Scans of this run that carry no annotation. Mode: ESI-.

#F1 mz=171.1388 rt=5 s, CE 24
89.0230;11, 124.0852;8
127.0752;11, 127.1118;35
128.1152;10, 169.0850;10
171.1384;100

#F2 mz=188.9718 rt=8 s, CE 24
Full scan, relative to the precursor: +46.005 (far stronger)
50.9080;11, 59.0124;52
67.9202;13, 105.0447;22
126.1401;17, 140.0329;15
146.0708;13, 159.0143;76
160.0167;19, 160.9759;100
161.0111;19, 187.0074;21
187.0977;15, 187.1335;21
188.9719;26

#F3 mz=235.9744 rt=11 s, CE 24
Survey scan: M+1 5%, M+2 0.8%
59.0125;100, 191.9837;7

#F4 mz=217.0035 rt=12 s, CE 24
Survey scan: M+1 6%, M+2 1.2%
59.0125;100, 174.9920;55
217.0032;47

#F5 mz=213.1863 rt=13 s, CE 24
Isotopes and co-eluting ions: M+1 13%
59.0124;15, 68.0345;6
78.9576;20, 88.0080;5
152.9159;6, 168.9205;10
168.9889;8, 180.8584;17
201.1814;6, 211.1716;6
213.1857;100

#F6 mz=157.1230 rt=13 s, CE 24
59.0125;13, 65.0133;3
83.0487;3, 99.9244;6
100.9324;8, 103.8983;4
113.0961;12, 113.9251;10
114.9488;4, 115.9197;34
116.9275;16, 139.0753;5
157.1228;100

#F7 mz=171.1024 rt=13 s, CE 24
59.0125;15, 89.0231;22
127.0751;10, 127.1118;31
169.1234;14, 171.1024;100

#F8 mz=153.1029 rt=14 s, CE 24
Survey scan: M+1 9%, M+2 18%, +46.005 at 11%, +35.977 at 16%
59.0124;34, 65.9971;56
67.0286;21, 81.0444;62
93.0081;28, 95.0605;100
96.0556;30, 111.0328;23
153.1025;27

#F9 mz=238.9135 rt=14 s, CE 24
59.0125;100, 60.0159;6
61.9870;6, 116.9277;18
142.9246;5, 194.9055;20
238.9135;7

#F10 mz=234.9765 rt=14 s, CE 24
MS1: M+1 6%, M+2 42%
59.0125;100, 191.9834;9
207.9523;4

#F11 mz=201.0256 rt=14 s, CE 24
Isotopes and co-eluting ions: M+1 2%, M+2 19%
59.0126;100, 116.9275;10
157.0351;11, 159.0145;5
159.8935;9, 199.1334;11
199.1705;35, 201.0255;30

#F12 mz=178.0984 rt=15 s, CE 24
59.0125;100, 78.9575;4
89.9244;12, 90.9324;10
91.9198;12, 92.9277;14
96.9682;16, 120.0561;15
178.0981;34

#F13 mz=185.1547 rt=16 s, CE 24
59.0124;27, 64.0307;9
72.0271;9, 94.9491;10
97.8908;11, 132.9743;14
139.8997;11, 141.0914;10
174.8409;9, 183.1147;14
185.1543;100

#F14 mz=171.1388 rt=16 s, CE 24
58.0284;10, 59.0124;9
60.9395;8, 78.9571;10
89.0232;12, 125.0958;15
127.1117;33, 153.0916;12
171.1387;100

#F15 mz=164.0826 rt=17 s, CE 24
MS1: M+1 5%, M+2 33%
59.0124;42, 65.0131;27
90.9221;59, 91.9303;31
96.9685;46, 105.0453;42
106.0403;43, 107.9250;25
115.9193;100, 117.9280;27
118.9236;97, 120.0557;38
121.0274;24, 138.0552;56
142.9241;31, 148.1451;25
161.8943;26, 164.0827;61

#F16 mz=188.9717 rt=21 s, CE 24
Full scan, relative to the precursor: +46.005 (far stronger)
59.0125;76, 74.0094;17
105.0448;25, 132.0551;22
156.8947;21, 159.0140;83
160.9763;100, 161.0125;35
187.0099;18

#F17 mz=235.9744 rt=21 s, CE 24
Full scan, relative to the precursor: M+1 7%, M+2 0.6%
59.0125;100, 191.9835;7

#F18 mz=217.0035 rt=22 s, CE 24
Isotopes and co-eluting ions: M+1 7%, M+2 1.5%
59.0125;100, 174.9920;57
175.9959;4, 217.0030;56

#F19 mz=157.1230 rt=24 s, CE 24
59.0125;19, 92.0740;4
98.9381;3, 99.9244;6
100.9327;7, 113.0960;7
113.9251;10, 114.9336;4
114.9481;4, 115.9197;34
116.9274;10, 130.0403;5
139.0753;3, 157.1228;100

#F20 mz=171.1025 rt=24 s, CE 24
71.0488;9, 89.0234;8
111.0189;9, 127.0758;10
127.1118;32, 169.1595;8
171.1023;100

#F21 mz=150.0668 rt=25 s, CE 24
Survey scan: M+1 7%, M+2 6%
65.0131;81, 65.9972;100
76.9385;17, 80.0493;33
92.0241;28, 92.9279;19
105.0699;18, 106.0399;19
108.0194;19, 118.8988;56
136.0160;29, 150.0666;37

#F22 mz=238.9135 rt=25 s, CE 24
59.0126;100, 60.0158;8
61.9871;7, 116.9275;13
142.9240;5, 194.9062;19
195.9059;4, 209.9482;5
238.9132;7

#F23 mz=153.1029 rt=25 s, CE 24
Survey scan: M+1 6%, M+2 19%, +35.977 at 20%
59.0126;60, 65.9970;77
66.0335;34, 67.0287;20
81.0444;48, 95.0603;100
114.1165;25, 118.8982;27
129.0696;26, 151.0870;24
153.1027;50

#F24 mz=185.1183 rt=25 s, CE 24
59.0126;16, 59.8877;13
112.0763;18, 139.1113;18
141.0916;19, 183.1401;23
185.1179;100

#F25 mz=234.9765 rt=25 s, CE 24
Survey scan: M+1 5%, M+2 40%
59.0125;100, 191.9835;8
207.9523;5

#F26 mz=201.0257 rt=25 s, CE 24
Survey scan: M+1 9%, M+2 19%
59.0125;100, 116.9277;13
157.0347;9, 159.8927;4
199.1336;9, 199.1704;24
201.0255;20

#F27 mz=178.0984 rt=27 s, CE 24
59.0125;100, 89.9244;9
90.9225;7, 90.9322;12
91.9200;12, 91.9298;5
92.9275;13, 96.9682;13
120.0559;18, 178.0983;28

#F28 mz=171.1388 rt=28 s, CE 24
59.0127;14, 78.9576;14
83.0238;15, 87.9814;10
89.0231;33, 125.0964;18
127.0755;25, 127.1117;43
153.0918;15, 171.1384;100

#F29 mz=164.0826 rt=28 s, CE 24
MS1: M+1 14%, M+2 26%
59.0124;46, 90.9221;47
91.9300;23, 94.0282;21
94.0471;22, 96.9684;31
105.0445;37, 106.0399;32
115.9197;69, 116.9280;23
118.9232;100, 120.0558;22
121.0281;40, 138.0550;54
142.9241;33, 151.9514;27
161.8937;26, 164.0829;54

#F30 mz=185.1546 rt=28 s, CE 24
59.0123;25, 63.9679;8
141.0906;11, 141.1279;18
159.0145;9, 183.1383;17
185.1543;100

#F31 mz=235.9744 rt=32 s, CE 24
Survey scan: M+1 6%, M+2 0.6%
59.0125;100, 191.9835;7

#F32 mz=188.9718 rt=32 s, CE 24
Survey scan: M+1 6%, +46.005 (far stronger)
59.0124;43, 146.0708;14
159.0146;62, 160.0166;23
160.9763;100, 161.0120;23
163.0873;17, 188.9721;24

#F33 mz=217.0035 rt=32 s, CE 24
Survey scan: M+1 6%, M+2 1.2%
59.0125;100, 174.9921;58
217.0031;49

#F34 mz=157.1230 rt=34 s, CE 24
57.0332;3, 58.0287;3
59.0125;21, 78.9578;4
95.9252;4, 99.9245;8
100.9323;11, 113.0963;5
113.9254;9, 114.9326;4
115.9198;36, 116.9274;14
130.0401;7, 139.0759;5
155.1074;3, 157.1227;100

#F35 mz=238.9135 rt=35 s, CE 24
59.0125;100, 60.0158;5
61.9870;6, 116.9274;24
177.9579;5, 194.9053;21
209.9482;6, 220.9016;5
238.9141;8

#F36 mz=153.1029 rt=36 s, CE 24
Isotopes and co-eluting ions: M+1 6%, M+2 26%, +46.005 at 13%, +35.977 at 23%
59.0125;64, 65.9971;38
67.0288;26, 80.0492;33
81.0445;54, 88.0164;24
95.0603;100, 136.0152;41
151.0876;34, 153.1031;63

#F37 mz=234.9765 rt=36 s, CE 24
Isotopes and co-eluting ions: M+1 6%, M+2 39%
59.0125;100, 191.9836;8

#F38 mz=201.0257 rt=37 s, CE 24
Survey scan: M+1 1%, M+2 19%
59.0125;100, 116.9275;11
145.1706;4, 157.0348;15
159.8935;9, 199.1339;14
199.1703;31, 201.0254;36

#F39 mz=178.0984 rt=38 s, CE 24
59.0125;100, 89.9243;11
90.9223;8, 90.9323;11
91.9199;11, 92.9276;13
96.9683;14, 120.0554;13
178.0981;32

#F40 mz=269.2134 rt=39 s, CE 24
59.0124;49, 89.9356;12
94.9050;18, 112.0831;14
194.2060;14, 242.2912;16
267.2349;21, 269.2173;100

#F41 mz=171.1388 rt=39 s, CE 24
51.9517;8, 83.0238;12
89.0231;18, 127.1119;44
135.1308;11, 169.1230;16
171.1385;100

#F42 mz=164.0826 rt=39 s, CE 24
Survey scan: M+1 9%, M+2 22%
59.0124;40, 65.9973;16
83.0239;25, 90.9222;51
91.9200;21, 91.9301;21
96.9683;35, 105.0446;29
106.0404;33, 115.9193;53
118.9235;100, 120.8726;17
121.0280;50, 121.0511;25
138.0558;30, 142.9241;54
161.8939;26, 164.0825;40

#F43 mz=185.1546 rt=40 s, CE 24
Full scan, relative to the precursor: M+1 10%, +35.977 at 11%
51.0658;13, 59.0124;20
139.9052;15, 141.0911;25
159.0144;24, 185.1543;100

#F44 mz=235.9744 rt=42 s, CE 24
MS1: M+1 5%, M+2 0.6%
59.0125;100, 191.9836;7

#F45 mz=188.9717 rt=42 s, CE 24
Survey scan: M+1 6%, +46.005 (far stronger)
59.0125;44, 105.0443;15
143.0201;17, 159.0145;55
159.8921;16, 160.0153;19
160.9761;100, 163.0871;15
188.9712;23

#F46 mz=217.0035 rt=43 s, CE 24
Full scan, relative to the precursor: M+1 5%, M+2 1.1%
59.0125;100, 174.9920;58
217.0032;54

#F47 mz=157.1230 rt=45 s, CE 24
59.0125;20, 66.0076;4
68.9707;3, 75.9264;3
97.0646;5, 99.9245;8
100.9324;12, 111.0807;5
113.0961;11, 113.9251;10
114.9328;5, 114.9486;6
115.9198;39, 116.9276;12
130.0402;6, 157.1227;100

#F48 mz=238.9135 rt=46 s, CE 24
59.0125;100, 60.0158;7
61.9870;6, 116.9276;15
142.9243;4, 194.9056;24
209.9483;5, 238.9129;9

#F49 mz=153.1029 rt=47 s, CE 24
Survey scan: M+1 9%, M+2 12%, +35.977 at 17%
59.0124;74, 65.9971;72
67.0288;34, 68.0128;38
78.9578;32, 81.0446;58
95.0603;100, 103.0879;35
151.0875;35, 153.1023;53

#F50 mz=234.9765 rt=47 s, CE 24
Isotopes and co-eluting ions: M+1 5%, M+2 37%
59.0125;100, 191.9835;9
207.9520;4

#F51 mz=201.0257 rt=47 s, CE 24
59.0126;100, 99.9247;6
116.9274;11, 157.0353;12
158.8929;7, 159.8937;8
199.1336;8, 199.1699;29
201.0252;23

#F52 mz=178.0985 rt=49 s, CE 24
59.0125;100, 89.9243;12
90.9224;6, 90.9321;13
91.9198;13, 92.9276;11
96.9685;15, 120.0558;13
178.0987;23

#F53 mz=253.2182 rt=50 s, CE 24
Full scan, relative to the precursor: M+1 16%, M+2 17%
55.5186;12, 55.6842;13
62.1790;14, 67.4214;13
68.3369;13, 75.3255;13
83.5258;12, 88.7300;14
94.7239;12, 188.1135;13
220.0704;16, 253.2178;100

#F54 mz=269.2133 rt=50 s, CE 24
59.0124;63, 82.9041;14
94.0348;15, 183.7901;17
269.2154;100

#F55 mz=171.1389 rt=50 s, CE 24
59.0124;9, 108.0227;10
123.1118;9, 125.0965;11
127.0757;15, 127.1121;29
144.0566;12, 148.8439;9
169.0856;15, 169.1225;11
171.1385;100

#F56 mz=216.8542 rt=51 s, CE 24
59.0125;100, 174.9921;56
199.8507;6, 216.8537;11

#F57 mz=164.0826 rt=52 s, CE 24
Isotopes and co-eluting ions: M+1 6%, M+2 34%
59.0124;37, 90.9223;28
92.0764;18, 96.9685;23
105.0447;33, 106.0397;12
115.9196;48, 116.9277;16
118.9233;100, 120.0555;12
121.0280;16, 121.0511;11
123.0552;11, 138.0558;16
142.9242;36, 143.9243;15
161.8933;20, 164.0828;21

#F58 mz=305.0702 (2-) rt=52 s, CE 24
67.8228;7, 74.0235;15
86.0232;7, 92.0748;13
96.0077;12, 111.0190;7
128.0344;100, 143.0454;73
146.0453;13, 175.0191;9
179.0459;24, 197.0574;9
210.0885;24, 254.0790;34
272.0892;76, 273.0940;9
285.0729;7, 305.0675;10

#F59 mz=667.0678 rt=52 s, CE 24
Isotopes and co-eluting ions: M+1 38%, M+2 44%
97.0613;10, 106.0836;10
232.9541;71, 264.9270;20
361.9960;100, 362.9970;17
380.7180;12

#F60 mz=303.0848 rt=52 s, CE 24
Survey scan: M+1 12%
59.0123;7, 78.9576;24
92.0748;7, 96.0079;32
96.9685;10, 110.0237;97
111.0189;47, 111.0263;9
128.0343;100, 146.0449;22
155.0455;9, 158.9250;10
182.0460;15, 226.0345;7
240.0512;39, 241.0547;10
282.0397;14, 285.0740;23

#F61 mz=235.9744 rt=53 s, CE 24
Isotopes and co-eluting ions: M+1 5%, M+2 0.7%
59.0125;100, 191.9836;7

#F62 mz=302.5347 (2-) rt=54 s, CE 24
78.9579;23, 92.0742;8
96.0079;15, 96.9684;19
110.0236;70, 111.0190;100
128.0345;87, 129.0380;8
146.0457;11, 158.9249;21
196.0609;10, 240.0516;55
272.9576;19, 282.0388;29
285.0744;26, 300.0496;20
494.0447;8, 563.0672;25

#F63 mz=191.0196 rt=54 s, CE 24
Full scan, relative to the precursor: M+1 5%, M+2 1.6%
78.9578;9, 85.0283;22
87.0075;24, 111.0077;100
112.0110;5, 117.0184;5
129.0183;9, 154.9977;4
173.0089;10, 191.0193;22

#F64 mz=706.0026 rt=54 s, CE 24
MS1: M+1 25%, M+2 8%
61.9217;25, 242.8560;100
273.8871;35, 381.0170;31
402.9984;40, 455.7633;31
468.9143;34, 517.9579;32

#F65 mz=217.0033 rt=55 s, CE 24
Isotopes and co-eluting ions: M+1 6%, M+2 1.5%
59.0125;100, 96.9587;4
116.9272;10, 128.0344;7
174.9919;47, 199.8510;5
217.0029;51

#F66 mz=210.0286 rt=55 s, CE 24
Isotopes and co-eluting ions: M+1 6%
78.9578;100, 96.9684;7

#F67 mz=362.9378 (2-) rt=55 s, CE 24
78.9578;100, 96.9685;6
134.0462;24, 211.0001;16
216.9697;4, 232.9536;11
233.9525;12, 234.9504;8
305.7949;5

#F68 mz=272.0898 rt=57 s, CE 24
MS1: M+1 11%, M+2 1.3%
74.0233;12, 78.9577;24
86.0234;9, 92.0748;7
96.9685;54, 99.0550;7
128.0345;53, 143.0455;100
146.0452;8, 171.0057;74
176.1569;4, 179.0459;16
181.0609;5, 210.0887;19
239.8608;18, 240.8598;11
270.2535;7, 272.0895;7

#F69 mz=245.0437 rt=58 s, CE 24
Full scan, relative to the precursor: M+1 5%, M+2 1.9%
78.9578;8, 96.9684;8
128.0344;4, 146.0451;41
147.0482;3, 152.9951;47
171.0059;18, 245.0435;100

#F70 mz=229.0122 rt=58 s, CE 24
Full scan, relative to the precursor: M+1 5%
78.9578;31, 96.9684;100
138.9794;13, 227.2014;16
229.0124;7

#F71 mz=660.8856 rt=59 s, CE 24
79.0416;40, 184.1474;35
346.0549;43, 562.9100;100
622.0748;38

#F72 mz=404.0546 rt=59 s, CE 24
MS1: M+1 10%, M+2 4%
78.9578;26, 96.9589;7
111.0190;35, 128.0344;15
143.0454;20, 158.9248;48
160.0069;10, 177.0336;5
179.0454;5, 210.0884;6
254.0786;15, 272.0897;30
272.9582;11, 288.0668;8
305.0183;13, 306.0775;100
307.0804;13, 384.9854;12

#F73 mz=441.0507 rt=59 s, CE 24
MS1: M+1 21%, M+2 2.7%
78.9578;17, 96.9684;100
150.0415;8, 158.9248;11
255.0934;11, 273.1041;7
299.0834;24, 300.0868;6
317.0938;4, 343.0734;11
344.0417;8

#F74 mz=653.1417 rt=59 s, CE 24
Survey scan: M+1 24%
78.9579;17, 96.9687;8
306.0774;12, 346.0568;100
347.0561;7, 553.3813;4

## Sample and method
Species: Homo sapiens
Mass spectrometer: Thermo Q Exactive Orbitrap
Genotype: IFITM3 overexpression
Strain: THP1
Material: cultured cells
Sample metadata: group: THP1 Oe-IFITM3; chromatography: Reversed phase; ACQUITY UPLC HSS T3 (150 x 2.1mm,1.8um)
Data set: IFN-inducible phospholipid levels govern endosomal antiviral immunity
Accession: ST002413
